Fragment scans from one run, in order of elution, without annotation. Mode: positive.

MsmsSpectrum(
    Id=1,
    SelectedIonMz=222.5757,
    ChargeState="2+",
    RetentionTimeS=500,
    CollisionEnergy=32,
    peakList=[(84.0445, 18), (207.0321, 10), (215.5688, 6), (225.0430, 100), (227.0217, 11)]
)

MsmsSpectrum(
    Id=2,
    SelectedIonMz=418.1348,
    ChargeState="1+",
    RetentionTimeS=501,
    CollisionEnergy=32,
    peakList=[(160.0346, 53), (303.0715, 2), (321.0843, 5), (390.1391, 3), (418.1354, 100)]
)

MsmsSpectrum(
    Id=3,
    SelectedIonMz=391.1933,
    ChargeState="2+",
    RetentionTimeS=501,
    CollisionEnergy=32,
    peakList=[(57.0700, 1), (61.0792, 1), (71.0854, 2), (72.7738, 1), (110.0703, 2), (149.0238, 25), (156.0768, 2), (167.0339, 2), (209.7113, 1), (302.8000, 2), (336.9301, 2), (391.1949, 100), (759.3990, 11), (760.4148, 2)]
)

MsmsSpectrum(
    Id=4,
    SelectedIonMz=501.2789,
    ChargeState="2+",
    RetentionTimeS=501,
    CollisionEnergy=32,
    peakList=[(72.0809, 100), (84.0448, 7), (86.0966, 41), (90.0549, 11), (101.0713, 6), (102.0548, 8), (110.0708, 6), (113.0711, 4), (185.1643, 12), (189.1239, 16), (201.1225, 5), (212.1010, 5), (212.1405, 6), (213.0877, 4), (213.1591, 8), (231.0976, 7), (241.0824, 4), (242.1496, 5), (259.0910, 6), (302.7960, 5), (341.2215, 6), (360.1382, 6), (471.2001, 4), (483.2482, 7), (682.3400, 5), (700.3497, 14), (761.3735, 5), (813.4163, 9)]
)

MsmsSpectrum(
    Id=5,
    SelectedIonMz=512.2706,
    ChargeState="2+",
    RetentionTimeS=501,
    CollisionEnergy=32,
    peakList=[(72.0809, 66), (84.0442, 11), (86.0967, 43), (90.0551, 8), (101.0709, 9), (110.0713, 10), (120.0802, 5), (136.0761, 4), (185.1648, 37), (189.1223, 5), (213.1595, 14), (240.1333, 4), (309.1229, 4), (324.1914, 4), (397.1893, 4), (398.1972, 7), (453.2288, 4), (494.2516, 15), (512.2667, 100), (565.2969, 6), (683.3142, 14), (694.3299, 7), (722.3289, 14), (793.3680, 7), (794.3549, 8), (807.4130, 5), (811.3925, 26), (812.3663, 11), (835.4142, 16), (836.4156, 5), (924.4583, 5), (925.4483, 4)]
)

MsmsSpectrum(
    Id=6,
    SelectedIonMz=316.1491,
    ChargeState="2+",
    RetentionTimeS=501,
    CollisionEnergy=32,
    peakList=[(51.8526, 29), (74.6201, 25), (243.0323, 31), (260.0485, 46), (261.0413, 54), (270.1912, 34), (280.1794, 43), (286.0506, 35), (298.1869, 100), (302.0580, 49), (338.6472, 31), (609.3002, 80)]
)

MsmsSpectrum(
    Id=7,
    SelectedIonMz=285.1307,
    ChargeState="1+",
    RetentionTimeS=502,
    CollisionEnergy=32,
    peakList=[(85.0284, 1), (285.1309, 100)]
)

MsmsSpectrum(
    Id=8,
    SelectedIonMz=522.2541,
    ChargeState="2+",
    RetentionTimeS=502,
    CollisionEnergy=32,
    peakList=[(84.0443, 8), (87.0552, 11), (88.0392, 10), (112.0868, 10), (113.0710, 12), (140.0342, 8), (152.0707, 13), (157.0611, 14), (183.1139, 13), (185.0548, 10), (195.1126, 7), (201.1236, 22), (211.1078, 14), (212.1397, 39), (229.1171, 16), (239.1020, 19), (239.1507, 12), (240.1356, 30), (241.1300, 11), (251.1393, 10), (256.1289, 60), (259.0938, 8), (279.1349, 8), (284.1238, 35), (310.1784, 10), (416.1758, 12), (433.2039, 15), (470.2284, 11), (532.2746, 52), (533.2715, 11), (643.3017, 8), (661.3164, 86), (662.3161, 21), (760.3840, 100), (761.3876, 32), (869.4253, 7)]
)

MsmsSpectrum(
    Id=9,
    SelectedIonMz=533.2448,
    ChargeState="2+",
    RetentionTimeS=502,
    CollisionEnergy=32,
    peakList=[(74.0601, 11), (84.0446, 22), (84.0809, 5), (86.0965, 77), (91.0549, 4), (101.0710, 6), (102.0551, 8), (110.0716, 35), (120.0811, 12), (129.1028, 4), (136.0742, 15), (195.0869, 6), (201.1241, 5), (301.1318, 6), (446.7283, 9), (489.7404, 5), (511.2512, 100), (511.7495, 38), (512.2325, 7), (620.7950, 9), (621.3046, 6), (685.3203, 10), (685.8162, 8)]
)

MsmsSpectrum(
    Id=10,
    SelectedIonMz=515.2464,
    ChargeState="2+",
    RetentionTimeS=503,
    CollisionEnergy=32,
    peakList=[(72.0809, 100), (87.0554, 10), (88.0393, 8), (108.0810, 8), (112.0872, 7), (113.0711, 8), (115.0866, 7), (140.0344, 7), (152.0711, 10), (157.0614, 12), (185.0566, 7), (187.1082, 17), (211.1072, 7), (212.1398, 22), (215.1008, 7), (239.1030, 16), (239.1522, 13), (240.1346, 15), (241.1312, 8), (251.1379, 9), (256.1283, 47), (259.0935, 7), (284.1247, 26), (310.1767, 8), (398.1962, 11), (399.1996, 18), (403.2302, 7), (416.1761, 10), (433.2043, 11), (463.2179, 11), (532.2728, 73), (533.2734, 15), (647.3001, 60), (648.2994, 13), (746.3704, 56), (747.3766, 16)]
)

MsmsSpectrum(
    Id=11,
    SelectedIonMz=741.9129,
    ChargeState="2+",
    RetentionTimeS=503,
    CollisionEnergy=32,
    peakList=[(129.0663, 3), (129.1025, 62), (130.0501, 9), (130.1061, 3), (147.0767, 16), (186.1241, 8), (195.1138, 4), (197.1289, 8), (216.0976, 7), (240.1345, 16), (258.1449, 3), (260.1605, 7), (482.2637, 3), (577.3342, 7), (595.3465, 11), (596.3477, 3), (643.3428, 3), (654.8801, 3), (660.3685, 6), (668.8815, 3), (694.4125, 7), (733.4050, 3), (741.9183, 100), (789.4097, 5), (823.4532, 3), (888.4733, 5)]
)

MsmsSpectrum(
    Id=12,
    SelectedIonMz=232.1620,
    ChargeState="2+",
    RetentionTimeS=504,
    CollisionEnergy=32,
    peakList=[(55.0543, 12), (81.0698, 8), (84.0445, 13), (84.0809, 39), (84.9598, 8), (85.0288, 22), (86.0964, 11), (93.0705, 12), (120.0820, 17), (121.0843, 31), (143.0713, 28), (167.1150, 9), (173.0498, 17), (174.1246, 20), (183.9121, 54), (186.0929, 18), (187.0958, 9), (191.1499, 10), (192.1581, 8), (193.1290, 21), (193.6297, 10), (199.9448, 10), (201.0446, 22), (201.9230, 9), (203.9414, 8), (205.0130, 8), (209.1614, 11), (214.1517, 100), (214.6540, 22), (217.9554, 25), (219.0260, 14), (223.1551, 43), (223.6611, 8), (232.1591, 48), (335.2371, 13), (403.2965, 10)]
)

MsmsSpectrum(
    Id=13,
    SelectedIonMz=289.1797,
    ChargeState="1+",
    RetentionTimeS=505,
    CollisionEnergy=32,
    peakList=[(71.0491, 7), (81.0696, 9), (85.0656, 5), (91.0543, 9), (93.0699, 8), (95.0857, 13), (107.0859, 8), (111.0812, 7), (117.0707, 14), (119.0855, 10), (131.0860, 19), (133.1025, 10), (135.0809, 12), (143.0860, 12), (145.1009, 18), (149.0948, 8), (161.0951, 7), (169.1015, 12), (171.1163, 14), (173.0956, 12), (183.1177, 14), (185.1330, 19), (187.1122, 7), (191.1073, 10), (211.1498, 9), (213.1273, 9), (216.8753, 7), (225.1641, 18), (229.0757, 14), (231.1395, 19), (243.1746, 18), (253.1588, 16), (257.0750, 9), (271.1694, 87), (275.0803, 17), (289.1823, 100)]
)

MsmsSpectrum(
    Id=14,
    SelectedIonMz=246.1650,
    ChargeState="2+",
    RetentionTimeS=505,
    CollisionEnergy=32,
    peakList=[(70.0652, 17), (81.0695, 7), (87.0792, 5), (112.0865, 10), (114.1026, 19), (158.0952, 4), (165.9015, 7), (167.1175, 6), (167.9171, 5), (168.9247, 8), (174.1281, 5), (175.1194, 8), (183.8754, 5), (183.9124, 100), (185.9288, 14), (186.1430, 4), (199.9432, 39), (201.1666, 6), (201.9229, 30), (203.9389, 18), (206.1590, 10), (207.1299, 15), (208.1382, 20), (213.9596, 42), (214.1572, 17), (214.6535, 7), (215.1653, 23), (216.1368, 9), (217.9539, 62), (223.1631, 22), (223.6613, 7), (228.1548, 37), (228.6563, 8), (231.9696, 26), (237.1600, 82), (237.6603, 20)]
)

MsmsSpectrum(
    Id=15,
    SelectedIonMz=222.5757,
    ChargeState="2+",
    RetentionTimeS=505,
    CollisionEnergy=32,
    peakList=[(84.0445, 10), (207.0317, 7), (225.0432, 100), (227.0214, 9)]
)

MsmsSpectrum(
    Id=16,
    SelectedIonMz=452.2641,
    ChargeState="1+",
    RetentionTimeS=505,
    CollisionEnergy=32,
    peakList=[(70.0653, 4), (81.0703, 5), (84.0441, 7), (126.0536, 7), (130.0500, 100), (146.0812, 4), (172.0602, 26), (434.2567, 17), (452.2680, 81)]
)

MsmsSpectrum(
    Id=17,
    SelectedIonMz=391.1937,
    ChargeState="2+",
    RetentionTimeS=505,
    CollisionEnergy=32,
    peakList=[(61.8174, 1), (71.0853, 2), (90.0354, 1), (90.9835, 1), (91.3030, 1), (132.2727, 1), (149.0235, 20), (159.1638, 1), (167.0333, 3), (241.7284, 1), (373.1953, 1), (391.1957, 100), (759.4033, 12), (760.4075, 3)]
)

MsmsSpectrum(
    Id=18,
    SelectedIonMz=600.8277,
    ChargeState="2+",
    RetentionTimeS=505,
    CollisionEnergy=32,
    peakList=[(84.0442, 28), (84.0809, 27), (86.0965, 100), (93.0451, 8), (101.0709, 12), (102.0550, 9), (105.0669, 7), (110.0715, 81), (116.0724, 7), (129.0674, 8), (129.1027, 45), (130.0508, 9), (133.0616, 13), (135.8000, 6), (136.0760, 8), (147.0762, 12), (155.1198, 7), (185.1672, 14), (186.1229, 8), (187.1420, 6), (199.1801, 8), (201.1242, 47), (202.1249, 10), (229.1189, 20), (241.1529, 6), (302.7924, 7), (381.1746, 9), (392.8503, 6), (397.1400, 8), (402.1953, 7), (578.8422, 44), (579.3247, 22), (679.3290, 7), (696.3403, 7), (735.8528, 8), (785.3726, 12)]
)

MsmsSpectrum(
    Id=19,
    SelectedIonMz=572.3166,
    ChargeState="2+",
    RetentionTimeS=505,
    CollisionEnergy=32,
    peakList=[(84.0446, 8), (86.0964, 22), (87.0557, 12), (101.0713, 8), (110.0716, 8), (116.0349, 4), (129.1032, 5), (133.0609, 100), (185.1656, 12), (199.1447, 4), (212.1034, 6), (213.1614, 8), (215.1033, 8), (231.0980, 8), (232.1289, 32), (242.1518, 5), (243.1344, 4), (259.0916, 5), (360.1424, 6), (554.2816, 4), (572.3198, 25), (700.3389, 8), (813.4291, 10), (912.5000, 8), (913.4880, 4)]
)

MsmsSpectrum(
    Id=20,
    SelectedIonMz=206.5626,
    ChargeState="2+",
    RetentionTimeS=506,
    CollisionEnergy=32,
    peakList=[(83.9298, 10), (84.9379, 4), (84.9602, 9), (102.9488, 9), (116.0534, 9), (119.9509, 4), (127.9561, 43), (128.9575, 5), (141.9350, 13), (144.9585, 14), (145.9667, 68), (146.9686, 9), (146.9965, 8), (159.9461, 38), (160.9473, 5), (163.9771, 30), (164.9787, 4), (165.0082, 5), (173.9612, 12), (174.9915, 6), (177.9565, 89), (178.9578, 14), (191.9719, 100), (192.9699, 15)]
)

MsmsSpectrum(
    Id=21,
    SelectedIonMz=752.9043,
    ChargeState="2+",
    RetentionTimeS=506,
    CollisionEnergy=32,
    peakList=[(110.0715, 65), (120.0809, 14), (129.1026, 49), (130.0493, 8), (130.1053, 6), (136.0755, 20), (147.0768, 8), (195.0848, 8), (201.1241, 10), (209.0969, 6), (215.1036, 5), (216.9307, 5), (216.9751, 5), (231.1573, 4), (595.3447, 9), (665.8503, 8), (667.8315, 8), (679.8605, 9), (682.3455, 9), (694.8436, 6), (743.9017, 11), (744.3770, 7), (746.3630, 28), (746.6946, 21), (747.0340, 21), (747.3263, 7), (752.9025, 100), (800.9421, 7), (801.4223, 8), (910.4626, 11)]
)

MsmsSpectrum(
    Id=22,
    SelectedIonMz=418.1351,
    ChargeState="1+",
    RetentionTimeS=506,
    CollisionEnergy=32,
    peakList=[(110.0711, 4), (160.0344, 56), (303.0695, 3), (321.0812, 6), (390.1392, 5), (418.1328, 100)]
)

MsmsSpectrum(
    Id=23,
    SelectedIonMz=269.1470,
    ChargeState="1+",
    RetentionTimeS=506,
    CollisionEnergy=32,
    peakList=[(194.1154, 72), (237.1212, 63), (269.1473, 100)]
)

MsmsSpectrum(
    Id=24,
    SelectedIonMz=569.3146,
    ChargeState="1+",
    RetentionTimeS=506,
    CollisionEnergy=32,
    peakList=[(72.0810, 1), (86.0969, 1), (569.3149, 100)]
)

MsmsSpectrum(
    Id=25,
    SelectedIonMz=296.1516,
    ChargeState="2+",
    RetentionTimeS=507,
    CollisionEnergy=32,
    peakList=[(296.1519, 100), (299.0615, 9), (569.3149, 79), (570.3177, 20)]
)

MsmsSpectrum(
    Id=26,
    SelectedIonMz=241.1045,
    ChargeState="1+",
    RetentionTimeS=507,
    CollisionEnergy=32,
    peakList=[(105.0329, 6), (128.9431, 2), (177.0878, 7), (183.9115, 22), (192.9798, 3), (195.1012, 5), (201.9233, 8), (209.1150, 24), (211.0273, 4), (227.0212, 16), (227.9405, 7), (229.0014, 17), (241.1037, 100)]
)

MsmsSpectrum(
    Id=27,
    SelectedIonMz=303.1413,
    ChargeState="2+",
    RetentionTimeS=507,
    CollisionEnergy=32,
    peakList=[(52.1311, 21), (53.8982, 22), (55.2943, 18), (60.2765, 17), (84.4856, 19), (88.4772, 19), (116.8904, 21), (192.2543, 21), (240.9614, 22), (245.0398, 40), (280.1964, 32), (285.2718, 20), (288.9267, 37), (359.2156, 20), (525.2890, 34), (583.2957, 100)]
)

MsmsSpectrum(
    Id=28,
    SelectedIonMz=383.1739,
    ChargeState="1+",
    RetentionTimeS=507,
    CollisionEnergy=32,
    peakList=[(182.9673, 17), (302.7667, 19), (303.1246, 29), (321.1410, 26), (329.1418, 26), (347.1479, 34), (365.1601, 100)]
)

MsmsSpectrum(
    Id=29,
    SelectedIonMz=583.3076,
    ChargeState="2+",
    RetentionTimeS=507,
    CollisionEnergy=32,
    peakList=[(83.0603, 6), (84.0445, 10), (86.0965, 55), (93.0449, 5), (101.0714, 5), (110.0715, 100), (185.1648, 5), (195.0882, 9), (196.0956, 26), (201.1235, 7), (210.0934, 16), (238.6039, 8), (267.1143, 11), (269.1614, 8), (309.6602, 6), (381.1697, 24), (381.6705, 5), (392.1622, 5), (437.7122, 11), (487.2469, 7), (498.2377, 5), (580.0778, 5), (580.2824, 4), (761.3325, 5)]
)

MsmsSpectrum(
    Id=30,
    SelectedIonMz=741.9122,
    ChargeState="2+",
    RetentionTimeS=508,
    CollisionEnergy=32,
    peakList=[(110.0715, 100), (111.0743, 5), (120.0812, 6), (129.1029, 12), (136.0756, 4), (156.0773, 6), (167.0943, 5), (185.1664, 6), (195.0871, 16), (196.0970, 6), (201.1240, 5), (210.0937, 6), (221.1032, 5), (267.1129, 6), (269.1604, 9), (381.1705, 27), (381.6702, 7), (423.7185, 5), (437.7127, 8), (438.2198, 5), (487.2468, 7), (698.3090, 5), (702.8020, 11), (703.0573, 7), (709.8031, 6), (720.5622, 9), (720.8245, 7), (736.3391, 6), (736.5912, 14), (736.8304, 5), (737.0874, 6), (738.0731, 9), (761.3360, 7), (783.2994, 6), (787.3555, 4), (874.4120, 6)]
)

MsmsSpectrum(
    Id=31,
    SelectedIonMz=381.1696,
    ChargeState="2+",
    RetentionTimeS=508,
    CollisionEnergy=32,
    peakList=[(86.0965, 30), (110.0714, 65), (143.1183, 3), (195.0889, 10), (196.0954, 55), (196.5973, 8), (210.0515, 3), (210.0928, 33), (210.5931, 5), (224.6066, 9), (225.1031, 4), (228.1331, 3), (234.0976, 4), (238.6033, 26), (239.1048, 7), (246.0970, 3), (253.1169, 3), (264.1057, 3), (267.1140, 42), (267.6173, 8), (282.1190, 6), (309.6587, 25), (310.1595, 6), (323.6554, 11), (343.1631, 5), (372.1643, 3), (381.1715, 100), (419.1760, 4), (533.2166, 7), (624.2703, 4)]
)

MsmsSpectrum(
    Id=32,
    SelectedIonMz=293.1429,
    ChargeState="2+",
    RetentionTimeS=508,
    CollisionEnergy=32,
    peakList=[(192.4728, 2), (196.0891, 4), (202.1118, 2), (202.8765, 2), (220.8859, 5), (227.1048, 3), (233.0741, 5), (264.0123, 2), (271.1311, 11), (277.0981, 4), (279.9146, 2), (293.1465, 100), (444.7209, 3)]
)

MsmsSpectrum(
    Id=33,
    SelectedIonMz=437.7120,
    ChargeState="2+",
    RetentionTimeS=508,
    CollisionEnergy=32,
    peakList=[(69.0699, 5), (86.0965, 73), (110.0715, 48), (195.0872, 10), (196.0957, 28), (210.0930, 22), (210.5936, 5), (224.6076, 5), (234.0993, 4), (238.6037, 13), (246.0988, 4), (267.1142, 24), (282.1202, 5), (309.6597, 14), (323.6539, 7), (381.1699, 100), (381.6712, 27), (423.7148, 9), (437.7128, 8), (533.2285, 5), (761.3329, 9)]
)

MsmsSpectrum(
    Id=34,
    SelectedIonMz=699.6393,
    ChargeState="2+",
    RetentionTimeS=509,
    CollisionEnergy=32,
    peakList=[(101.0711, 28), (102.0552, 14), (110.0716, 100), (120.0804, 12), (129.1024, 32), (130.0499, 11), (132.1020, 25), (136.0765, 13), (147.0774, 11), (185.1633, 8), (201.1244, 53), (221.1003, 8), (229.1185, 9), (251.1531, 8), (302.8181, 10), (381.1761, 9), (386.2714, 11), (499.3510, 20), (585.2811, 9), (611.0892, 9), (638.8394, 9), (648.7846, 8), (695.3813, 9), (803.0936, 11), (808.4504, 16), (808.7699, 22), (809.0963, 15), (814.4338, 11), (851.1154, 32), (851.4498, 62), (851.7921, 29), (852.1199, 12), (857.4351, 8), (883.4587, 12), (885.4836, 10), (1014.5184, 10)]
)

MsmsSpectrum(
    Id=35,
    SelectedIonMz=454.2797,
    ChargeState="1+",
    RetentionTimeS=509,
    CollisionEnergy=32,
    peakList=[(63.0306, 5), (81.0696, 6), (111.0524, 5), (129.1030, 6), (131.0636, 5), (190.8733, 6), (206.8707, 5), (208.8849, 8), (248.1650, 7), (294.1709, 11), (308.9416, 7), (325.8123, 6), (338.1969, 23), (410.2550, 6), (436.2490, 6), (454.2844, 100)]
)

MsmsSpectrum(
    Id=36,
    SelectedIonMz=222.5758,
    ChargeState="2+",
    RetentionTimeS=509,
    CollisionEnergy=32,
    peakList=[(207.0325, 7), (225.0432, 100), (227.0219, 9)]
)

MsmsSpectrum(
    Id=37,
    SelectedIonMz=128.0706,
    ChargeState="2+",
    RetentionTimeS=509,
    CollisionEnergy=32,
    peakList=[(55.0546, 5), (57.0452, 8), (82.0651, 59), (86.0606, 6), (96.9384, 7), (100.0757, 22), (110.0604, 4), (113.0191, 21), (114.9486, 4), (115.0147, 100), (128.0713, 70), (133.0249, 10)]
)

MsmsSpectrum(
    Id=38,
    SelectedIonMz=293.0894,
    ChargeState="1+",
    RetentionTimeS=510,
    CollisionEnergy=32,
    peakList=[(84.9592, 1), (202.8734, 1), (220.8839, 2), (248.8982, 1), (271.1273, 1), (293.0874, 100)]
)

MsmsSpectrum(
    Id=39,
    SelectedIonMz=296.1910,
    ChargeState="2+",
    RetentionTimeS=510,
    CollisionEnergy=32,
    peakList=[(84.0447, 19), (130.0502, 25), (195.8749, 6), (201.8655, 6), (208.8837, 6), (251.8654, 7), (281.0538, 19), (281.9087, 13), (283.0297, 16), (299.0618, 100), (417.3055, 17), (463.1322, 5), (569.3135, 33), (570.3105, 4)]
)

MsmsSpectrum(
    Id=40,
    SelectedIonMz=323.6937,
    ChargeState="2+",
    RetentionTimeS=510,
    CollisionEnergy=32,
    peakList=[(55.0545, 13), (65.7937, 10), (70.0653, 11), (72.0808, 100), (72.9369, 16), (110.0714, 65), (110.6689, 10), (133.6272, 11), (166.0585, 14), (190.8723, 35), (202.8712, 10), (206.8701, 13), (208.8804, 50), (213.0973, 36), (218.8680, 40), (220.1059, 12), (224.8758, 11), (229.1218, 12), (236.8784, 13), (237.1364, 20), (250.8945, 10), (258.8570, 11), (272.1791, 12), (287.1629, 18), (299.1996, 26), (300.6904, 32), (301.1943, 14), (305.1723, 40), (308.9367, 48), (309.9345, 16), (312.1655, 21), (314.6890, 41), (315.0384, 10), (317.2100, 24), (426.2727, 38), (529.3047, 20)]
)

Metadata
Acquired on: Thermo Q Exactive HF-X Orbitrap
Study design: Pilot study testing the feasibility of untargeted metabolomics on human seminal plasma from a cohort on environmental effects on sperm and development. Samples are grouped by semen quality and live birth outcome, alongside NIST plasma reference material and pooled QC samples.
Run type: pooled QC
Sample: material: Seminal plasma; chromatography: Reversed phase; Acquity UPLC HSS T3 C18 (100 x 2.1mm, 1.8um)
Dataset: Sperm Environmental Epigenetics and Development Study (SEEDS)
